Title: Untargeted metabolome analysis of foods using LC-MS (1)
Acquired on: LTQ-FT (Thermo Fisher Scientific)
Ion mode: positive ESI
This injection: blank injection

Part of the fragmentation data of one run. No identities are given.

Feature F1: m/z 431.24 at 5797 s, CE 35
strong (>30%): 117.21 185.17 321.20 397.57 413.44
medium (5-30%): 171.96 215.03 267.24 268.95 289.22 301.12 315.27 327.17 343.05 359.16 367.40 382.23 387.14 389.23 393.10 395.99 415.13

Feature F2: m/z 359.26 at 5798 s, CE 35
strong (>30%): 251.33 341.35
medium (5-30%): 265.31
weak (<5%): 111.11 135.16 177.19 248.82 315.14 323.14 325.18 327.91

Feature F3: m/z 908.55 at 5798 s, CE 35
strong (>30%): 787.19 891.31
medium (5-30%): 311.04 327.17 329.26 355.25 401.26 415.32 433.01 441.42 523.44 683.34 698.96 763.50 803.38 888.84
weak (<5%): 313.05 417.81 477.13 639.03 703.77 713.69

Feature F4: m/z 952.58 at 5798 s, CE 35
strong (>30%): 833.26 937.33
medium (5-30%): 478.47 479.36 523.12 568.22 595.56 938.52
weak (<5%): 310.32 330.33 331.09 456.87 477.54 610.23 673.47 728.66 729.48 745.15 787.09 831.22 918.32 936.50

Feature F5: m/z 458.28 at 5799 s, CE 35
strong (>30%): 263.02 323.42 341.16 408.18 439.74 440.39
medium (5-30%): 141.09 175.31 187.17 230.12 244.91 343.44 367.36 390.37 397.32 417.18 422.93 423.56

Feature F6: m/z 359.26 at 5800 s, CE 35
strong (>30%): 341.35
medium (5-30%): 251.22 265.30
weak (<5%): 247.23 315.39 323.36

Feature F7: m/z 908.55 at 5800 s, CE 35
strong (>30%): 788.29 892.38
medium (5-30%): 383.08 397.56 463.35 477.08 478.56 484.98 522.02 536.31 565.69 619.50 656.35 700.20 743.32 787.11 874.26 891.24
weak (<5%): 271.18 354.10 480.11 583.10

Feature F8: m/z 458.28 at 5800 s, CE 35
strong (>30%): 440.18 440.98
medium (5-30%): 187.03 193.08 204.81 257.21 315.26 341.89 371.21 409.21 412.34 416.71 429.19
weak (<5%): 136.07 310.22 318.79 330.22 350.59 372.61

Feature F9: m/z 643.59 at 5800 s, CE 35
strong (>30%): 239.32 420.39 461.28 583.73 607.74 625.57
medium (5-30%): 383.49 414.03 473.32 519.47 536.28 576.23 592.01

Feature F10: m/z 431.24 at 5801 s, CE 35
strong (>30%): 321.48 397.39
medium (5-30%): 125.03 143.06 161.13 164.89 189.35 194.90 263.47 265.17 273.20 283.25 300.91 303.08 311.63 329.43 331.06 341.96 382.37 385.26 413.39 414.66

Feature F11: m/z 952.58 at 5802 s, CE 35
strong (>30%): 935.37
medium (5-30%): 329.33 355.32 357.26 477.17 485.21 548.60 653.25 655.16 697.41 831.25
weak (<5%): 313.31 326.99 331.07 396.65 463.18 503.45 509.57 521.33 528.91 609.05 741.18

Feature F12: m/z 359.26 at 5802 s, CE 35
strong (>30%): 341.35
medium (5-30%): 211.31 251.33 255.10 265.52 288.82 322.80
weak (<5%): 195.09 234.73 244.57 247.37 264.92 315.42 323.42

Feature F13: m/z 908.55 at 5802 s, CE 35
strong (>30%): 788.35 892.30
medium (5-30%): 296.28 463.20 521.91 549.22 551.32 568.46 596.60 628.17 684.23 700.25 743.56 787.23 891.24
weak (<5%): 374.49 442.11 464.74 479.37 594.26 656.25 758.45

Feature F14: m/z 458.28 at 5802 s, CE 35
strong (>30%): 158.95 342.25 440.57 441.34
medium (5-30%): 208.14 264.35 277.34 295.27 348.15 357.28 359.20 372.25 387.15 389.19 404.76 409.16 411.90

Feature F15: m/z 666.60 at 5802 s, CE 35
strong (>30%): 362.09 492.07 510.33 648.70
medium (5-30%): 389.32

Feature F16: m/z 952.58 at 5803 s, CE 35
strong (>30%): 831.29 935.30
medium (5-30%): 327.43 329.22 477.36 521.06 725.10 727.46 743.42 829.64 891.50 916.69
weak (<5%): 357.27 373.34 398.84 433.08 463.15 507.32 549.19 577.52 847.33 890.83

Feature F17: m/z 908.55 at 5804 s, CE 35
strong (>30%): 787.39 788.42 891.69 892.44
medium (5-30%): 311.04 314.39 353.17 372.75 415.28 415.90 566.64 683.29 803.30 846.26 848.42 849.18 874.13 886.24
weak (<5%): 328.78 593.34 600.68 623.30

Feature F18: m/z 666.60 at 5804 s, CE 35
strong (>30%): 381.47 527.54 630.33 648.18
medium (5-30%): 250.87

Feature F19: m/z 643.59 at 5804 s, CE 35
strong (>30%): 193.62 346.13 389.54 392.67 409.31 439.11 497.06 539.63 602.52 608.02
medium (5-30%): 554.24 584.19

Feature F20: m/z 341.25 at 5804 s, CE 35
strong (>30%): 323.27
medium (5-30%): 169.05 211.18
weak (<5%): 135.13 173.06 187.05 209.11 247.17 299.27 299.97 305.33 325.04

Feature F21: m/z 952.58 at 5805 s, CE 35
strong (>30%): 831.30 935.40
medium (5-30%): 329.05 352.96 401.13 462.96 477.17 681.46 743.18
weak (<5%): 269.17 309.01 397.15 445.41 519.77 567.22 609.53 662.09 699.43 727.65 747.85 785.65 891.12

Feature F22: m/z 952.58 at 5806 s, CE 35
strong (>30%): 832.24 935.74 936.47
medium (5-30%): 330.22 478.28 568.12 623.15 640.23 698.57 804.38 830.26 831.21 848.53
weak (<5%): 329.10 506.04 522.26 524.17 559.23 682.36 786.33 829.38 917.05

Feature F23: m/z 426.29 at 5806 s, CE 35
strong (>30%): 408.25
medium (5-30%): 122.98 173.12 187.17 201.09 225.97 234.12 263.13 281.26 328.53 331.86 339.19 340.22 349.30 366.48 373.15 375.35 376.36 385.04 390.89 395.51 409.21

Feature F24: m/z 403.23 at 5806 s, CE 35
strong (>30%): 328.88
medium (5-30%): 152.97 303.23 361.01 385.27
weak (<5%): 184.89 207.01 268.74 272.95 282.98 353.74 386.03

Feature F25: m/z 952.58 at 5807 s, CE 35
strong (>30%): 831.43 832.26 935.46 936.38
medium (5-30%): 329.29 330.31 355.52 397.37 477.40 478.40 522.14 552.31 787.45 848.37 937.19
weak (<5%): 375.58 441.28 521.27 594.14 596.36 727.49 760.29

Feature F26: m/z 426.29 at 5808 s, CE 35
strong (>30%): 366.26 408.06
medium (5-30%): 224.86 282.01 310.23 315.30

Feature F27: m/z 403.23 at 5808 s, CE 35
strong (>30%): 328.91
medium (5-30%): 125.33 151.04 152.76 154.00 267.27 360.96 385.60
weak (<5%): 134.86 212.76 259.08 384.11

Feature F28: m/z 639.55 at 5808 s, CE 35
strong (>30%): 387.02 389.30 406.52 555.70 621.52
medium (5-30%): 312.59 371.31 373.13 471.58 493.51 507.54 535.17 583.34 611.82 622.81

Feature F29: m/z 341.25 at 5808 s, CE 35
strong (>30%): 323.24
medium (5-30%): 144.82 159.06 180.92 191.18 195.12 196.99 211.13 215.27 222.79 231.33 247.48 249.52 263.51 287.25 295.16 305.60

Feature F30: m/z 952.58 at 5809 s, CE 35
strong (>30%): 936.38
medium (5-30%): 328.14 329.39 330.46 355.98 417.90 478.34 522.93 612.07 654.92 697.45 786.49 832.41 835.89 935.49
weak (<5%): 310.29 636.31 654.15 742.98 831.75 848.40 937.05

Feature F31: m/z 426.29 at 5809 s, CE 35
strong (>30%): 366.22 407.98
medium (5-30%): 120.84 198.84 281.07 283.27 305.10 310.24 320.23 339.15 357.28 362.83 369.31 379.32 390.32 408.77 418.05 426.23
weak (<5%): 163.27 191.08 288.05 380.22

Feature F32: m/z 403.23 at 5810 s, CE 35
strong (>30%): 328.96
medium (5-30%): 272.92
weak (<5%): 135.29 150.79 152.85 164.19 209.37 259.99 281.16 284.45 361.25 364.73 384.27 385.31

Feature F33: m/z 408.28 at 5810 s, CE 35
strong (>30%): 270.24 341.29 355.20 373.21 377.32 390.25 391.21
medium (5-30%): 117.02 124.57 157.16 164.91 242.94 276.00 283.44 315.40 323.33 325.27 344.62 347.39 359.30 367.45 372.17

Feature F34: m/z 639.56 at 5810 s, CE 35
strong (>30%): 203.19 245.10 301.93 367.27 389.17 405.41 545.62 551.62 622.52 639.53
medium (5-30%): 190.59 197.29 337.30 621.11

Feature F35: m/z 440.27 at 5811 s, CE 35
strong (>30%): 294.75 387.19 422.20 423.47
medium (5-30%): 132.98 169.09 213.19 241.28 261.18 263.49 267.28 346.35 353.49 370.78 377.24 391.39 394.10 399.11 404.36 405.21 411.86 421.31

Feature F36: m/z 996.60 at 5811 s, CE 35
strong (>30%): 479.49 896.39 979.27
medium (5-30%): 493.60 523.07 653.16 725.17 787.17 829.62 875.15 976.64
weak (<5%): 313.20 419.55

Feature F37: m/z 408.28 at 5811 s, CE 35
strong (>30%): 131.05 251.12 264.98 329.54 359.25 377.07 390.43
medium (5-30%): 120.83 135.19 159.21 341.31 373.36

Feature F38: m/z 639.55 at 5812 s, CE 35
strong (>30%): 280.98 304.85 369.26 387.20 491.62 531.85 621.34 639.31
medium (5-30%): 205.13 339.14 351.15 389.10 405.07 579.56 604.27 621.99

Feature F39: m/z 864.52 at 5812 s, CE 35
strong (>30%): 743.25 847.33
medium (5-30%): 329.27 477.35 506.98 636.76 639.03 655.18 741.35
weak (<5%): 313.44 353.01 375.00 463.35 519.68 610.44 652.25 652.99 697.01 802.91 814.95 829.34

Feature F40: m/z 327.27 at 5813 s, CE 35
strong (>30%): 310.20
medium (5-30%): 250.26 282.42 297.22 311.15
weak (<5%): 97.18 145.08 214.15 228.05 248.28 249.21 250.97 254.28 279.18 292.26 300.41

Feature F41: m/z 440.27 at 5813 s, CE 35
strong (>30%): 328.06 386.69 422.19
medium (5-30%): 141.08 172.90 217.41 233.24 247.48 271.35 272.17 277.25 281.38 295.21 299.06 355.49 366.04 369.27 377.71 390.54 395.20 404.23 423.05

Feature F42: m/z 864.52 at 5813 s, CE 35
strong (>30%): 743.21 847.37
medium (5-30%): 329.36 357.47 401.11 414.89 463.17 477.09 521.14 655.23 699.41
weak (<5%): 301.43 353.40 473.42 523.35 639.44 759.67 792.12 803.12 808.51

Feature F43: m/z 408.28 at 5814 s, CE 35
strong (>30%): 341.39 390.03 391.43
medium (5-30%): 179.36 220.97 225.28 253.80 265.26 279.43 286.73 290.45 291.08 300.56 316.85 337.37 349.22 377.21
weak (<5%): 182.88

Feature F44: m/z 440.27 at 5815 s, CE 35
strong (>30%): 353.37 396.50 422.08
medium (5-30%): 140.83 148.75 151.06 153.14 174.94 211.10 234.30 245.19 277.33 339.42 346.41 357.03 357.68 365.78 386.58 402.32 404.81 422.78 423.39

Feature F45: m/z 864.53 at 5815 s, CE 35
strong (>30%): 743.24 847.34
medium (5-30%): 477.25 639.26 846.01
weak (<5%): 265.31 313.12 373.37 413.12 415.38 417.30 504.98 520.88 611.12 655.02 803.32

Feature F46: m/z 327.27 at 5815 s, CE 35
strong (>30%): 310.19
medium (5-30%): 112.15 214.15
weak (<5%): 143.06 163.69 168.06 193.03 195.77 217.75 227.61 250.59 278.71 282.20 292.42 297.17

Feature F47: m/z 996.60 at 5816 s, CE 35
strong (>30%): 353.31 477.15 504.89 573.49 875.32 935.23 979.54
medium (5-30%): 329.08 340.39 696.14 777.57 831.34 965.36

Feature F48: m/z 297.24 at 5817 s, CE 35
strong (>30%): 279.17
medium (5-30%): 138.98 197.12 221.26 239.18
weak (<5%): 217.20 236.95 252.89

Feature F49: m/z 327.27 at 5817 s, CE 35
strong (>30%): 310.19
medium (5-30%): 214.17 227.44 268.17 279.15 297.24
weak (<5%): 199.09 200.06 213.09 225.92 245.94 282.36 292.25

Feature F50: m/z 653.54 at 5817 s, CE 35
strong (>30%): 635.57
medium (5-30%): 221.09 403.50 439.25 611.63 636.61
weak (<5%): 281.31 323.47 330.84 385.15 387.11 415.08 431.19 443.46 510.88 525.72 527.59 599.64 608.78 637.22

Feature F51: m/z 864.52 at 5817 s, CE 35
strong (>30%): 743.35 744.46 847.27 848.33
medium (5-30%): 308.52 329.29 373.33 433.83 442.14 477.16 478.22 550.32 557.90 656.17
weak (<5%): 309.91 397.42 523.69 531.35 587.19 614.91 725.53 779.18

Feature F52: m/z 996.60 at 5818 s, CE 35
strong (>30%): 329.19 477.32 875.17 979.27
medium (5-30%): 431.31 549.45 655.18 783.17 816.71 875.78 961.53
weak (<5%): 352.96 441.03 461.23 503.27 519.32 634.48 831.41 847.03 938.27 959.95 978.01

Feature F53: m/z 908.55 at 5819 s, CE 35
strong (>30%): 787.34 891.32
medium (5-30%): 329.11 477.07 637.07 683.35
weak (<5%): 352.96 373.26 433.19 460.92 463.26 551.35 567.35 639.40 653.15 697.09 699.06 699.67 837.51 872.66

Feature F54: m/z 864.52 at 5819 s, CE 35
strong (>30%): 743.87 847.29 848.34
medium (5-30%): 357.25 376.40 401.63 415.49 419.37 431.78 524.37 638.91 656.47 699.21 700.16 744.60
weak (<5%): 311.19 397.17 522.30 640.17 676.70

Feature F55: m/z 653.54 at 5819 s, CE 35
strong (>30%): 635.63
medium (5-30%): 319.51 383.49 403.37 443.33 496.51 637.03
weak (<5%): 245.36 331.36 345.24 355.57 389.33 401.39 417.41 425.56 488.73 532.97 589.53 599.44 617.24 618.68

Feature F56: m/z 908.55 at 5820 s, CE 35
strong (>30%): 893.40
medium (5-30%): 265.07 331.21 507.12 788.50 789.45 834.49
weak (<5%): 329.99 398.18 402.17 479.30 549.76 569.12 628.51 685.30 849.34 881.95

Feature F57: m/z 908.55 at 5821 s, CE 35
strong (>30%): 787.30 891.23
medium (5-30%): 329.23 373.24 477.35 683.21 699.13
weak (<5%): 343.32 357.25 371.22 419.16 441.42 500.45 504.85 521.17 551.50 655.18 697.00 743.20 785.00 840.36 873.40

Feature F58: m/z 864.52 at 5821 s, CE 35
strong (>30%): 847.29 848.33
medium (5-30%): 329.31 477.37 505.35 522.31 639.63 655.09 743.35 744.36
weak (<5%): 337.04 372.98 405.06 419.29 441.39 523.19 536.29 653.45 697.69 700.35 802.94 804.40

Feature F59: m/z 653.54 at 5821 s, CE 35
strong (>30%): 635.68
medium (5-30%): 207.84 383.43 387.29 439.42 636.67 637.28
weak (<5%): 210.05 215.06 327.24 345.35 400.92 415.08 457.56 549.17 576.98 582.90 611.81

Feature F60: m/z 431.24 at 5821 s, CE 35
strong (>30%): 184.90 223.35 232.97 235.43 267.01 283.20 317.33 318.63 321.37 345.69 357.19 371.33 389.29 397.41 399.33
medium (5-30%): 143.12 154.81 259.09 273.06 311.51 331.10 343.18
